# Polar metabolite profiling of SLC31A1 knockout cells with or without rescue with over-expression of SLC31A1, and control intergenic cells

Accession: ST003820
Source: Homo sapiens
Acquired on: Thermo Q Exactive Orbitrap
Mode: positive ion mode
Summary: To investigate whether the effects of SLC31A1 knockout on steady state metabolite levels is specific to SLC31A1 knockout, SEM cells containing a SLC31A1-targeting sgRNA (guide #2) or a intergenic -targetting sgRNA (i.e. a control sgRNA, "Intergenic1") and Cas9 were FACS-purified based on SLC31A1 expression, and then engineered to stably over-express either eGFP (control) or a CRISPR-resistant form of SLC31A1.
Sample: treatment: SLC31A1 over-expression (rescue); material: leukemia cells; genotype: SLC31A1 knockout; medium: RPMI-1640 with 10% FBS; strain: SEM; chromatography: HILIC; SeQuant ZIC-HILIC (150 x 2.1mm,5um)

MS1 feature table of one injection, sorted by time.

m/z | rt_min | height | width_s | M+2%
99.055 | 5.74 | 6.3e5 | 78 | -
201.052 | 5.74 | 5.5e5 | 21 | -
142.086 | 5.74 | 4.7e5 | 25 | -
852.890 | 5.74 | 4.1e5 | 25 | -
240.142 | 5.74 | 3.7e5 | 97 | -
234.134 | 5.74 | 3.0e5 | 33 | -
365.997 | 5.74 | 3.0e5 | 10 | -
132.066 | 5.74 | 2.8e5 | 22 | -
450.934 | 5.74 | 2.4e5 | 16 | -
158.081 | 5.74 | 2.2e5 | 30 | -
100.039 | 5.74 | 2.1e5 | 27 | -
761.589 | 5.76 | 1.6e6 | 57 | -
185.165 | 5.76 | 1.1e6 | 27 | -
808.584 | 5.76 | 2.9e5 | 57 | -
706.539 | 5.76 | 2.6e5 | 57 | -
814.688 | 5.76 | 2.0e5 | 14 | -
98.071 | 5.79 | 2.6e6 | 30 | -
101.071 | 5.79 | 2.1e6 | 22 | -
97.076 | 5.79 | 1.7e6 | 24 | -
137.082 | 5.79 | 1.5e6 | 30 | -
140.082 | 5.79 | 1.4e6 | 33 | -
122.071 | 5.79 | 1.3e6 | 30 | -
136.087 | 5.79 | 1.3e6 | 32 | -
309.065 | 5.79 | 1.1e6 | 6 | -
151.098 | 5.79 | 1.0e6 | 32 | -
787.605 | 5.79 | 8.0e5 | 52 | -
126.066 | 5.79 | 7.5e5 | 100 | -
179.093 | 5.79 | 7.4e5 | 38 | -
163.098 | 5.79 | 7.1e5 | 57 | -
193.108 | 5.79 | 6.8e5 | 13 | -
155.093 | 5.79 | 6.6e5 | 21 | -
127.087 | 5.79 | 5.9e5 | 57 | -
139.098 | 5.79 | 5.8e5 | 25 | -
117.066 | 5.79 | 5.5e5 | 19 | -
165.113 | 5.79 | 5.3e5 | 19 | -
152.082 | 5.79 | 5.3e5 | 70 | -
138.103 | 5.79 | 5.2e5 | 24 | -
115.087 | 5.79 | 5.1e5 | 35 | -
148.087 | 5.79 | 4.8e5 | 54 | -
181.108 | 5.79 | 4.6e5 | 43 | -
150.103 | 5.79 | 4.6e5 | 65 | -
167.093 | 5.79 | 4.4e5 | 19 | -
141.077 | 5.79 | 3.9e5 | 10 | -
168.113 | 5.79 | 3.8e5 | 24 | -
145.097 | 5.79 | 3.6e5 | 22 | -
169.108 | 5.79 | 3.6e5 | 25 | -
177.113 | 5.79 | 3.5e5 | 60 | -
189.113 | 5.79 | 3.4e5 | 27 | -
630.050 | 5.79 | 3.3e5 | 29 | -
178.109 | 5.79 | 3.2e5 | 17 | -
206.127 | 5.79 | 3.2e5 | 16 | -
232.119 | 5.79 | 3.1e5 | 25 | -
245.113 | 5.79 | 2.9e5 | 17 | -
116.082 | 5.79 | 2.9e5 | 16 | -
144.077 | 5.79 | 2.8e5 | 17 | -
200.164 | 5.79 | 2.8e5 | 103 | -
178.097 | 5.79 | 2.7e5 | 19 | -
153.077 | 5.79 | 2.7e5 | 32 | -
233.113 | 5.79 | 2.4e5 | 56 | -
103.050 | 5.79 | 2.3e5 | 22 | -
244.119 | 5.79 | 2.3e5 | 52 | -
208.119 | 5.79 | 2.3e5 | 13 | -
209.103 | 5.79 | 2.3e5 | 17 | -
216.124 | 5.79 | 2.2e5 | 17 | -
185.103 | 5.79 | 2.2e5 | 13 | -
229.119 | 5.79 | 2.0e5 | 21 | -
230.066 | 5.79 | 2.0e5 | 24 | -
336.326 | 5.79 | 2.0e5 | 27 | -
259.130 | 5.79 | 1.9e5 | 19 | -
194.092 | 5.79 | 1.9e5 | 14 | -
234.077 | 5.82 | 2.2e6 | 29 | -
134.117 | 5.82 | 1.3e6 | 29 | -
217.118 | 5.82 | 1.2e6 | 25 | -
116.071 | 5.82 | 6.4e5 | 35 | -
266.088 | 5.82 | 5.3e5 | 22 | -
810.600 | 5.82 | 4.3e5 | 43 | -
134.081 | 5.82 | 4.2e5 | 22 | -
158.064 | 5.82 | 3.9e5 | 22 | -
332.146 | 5.82 | 2.7e5 | 29 | -
774.601 | 5.82 | 2.2e5 | 59 | -
204.113 | 5.82 | 2.2e5 | 14 | -
365.207 | 5.82 | 2.1e5 | 17 | -
310.201 | 5.82 | 1.8e5 | 19 | -
112.051 | 5.84 | 2.4e6 | 17 | -
106.086 | 5.84 | 1.0e6 | 24 | -
130.086 | 5.84 | 9.4e5 | 24 | -
125.082 | 5.84 | 8.8e5 | 46 | -
127.061 | 5.84 | 5.3e5 | 17 | -
206.103 | 5.84 | 3.5e5 | 16 | -
746.606 | 5.84 | 3.2e5 | 40 | -
400.244 | 5.84 | 2.7e5 | 68 | -
763.602 | 5.84 | 2.7e5 | 40 | -
193.155 | 5.84 | 2.2e5 | 14 | -
395.151 | 5.84 | 1.9e5 | 19 | -
394.353 | 5.84 | 1.9e5 | 16 | -
789.620 | 5.87 | 1.5e6 | 44 | -
284.070 | 5.87 | 1.2e6 | 6 | -
110.071 | 5.87 | 1.0e6 | 51 | -
123.040 | 5.87 | 5.6e5 | 40 | -
175.098 | 5.87 | 5.1e5 | 56 | -
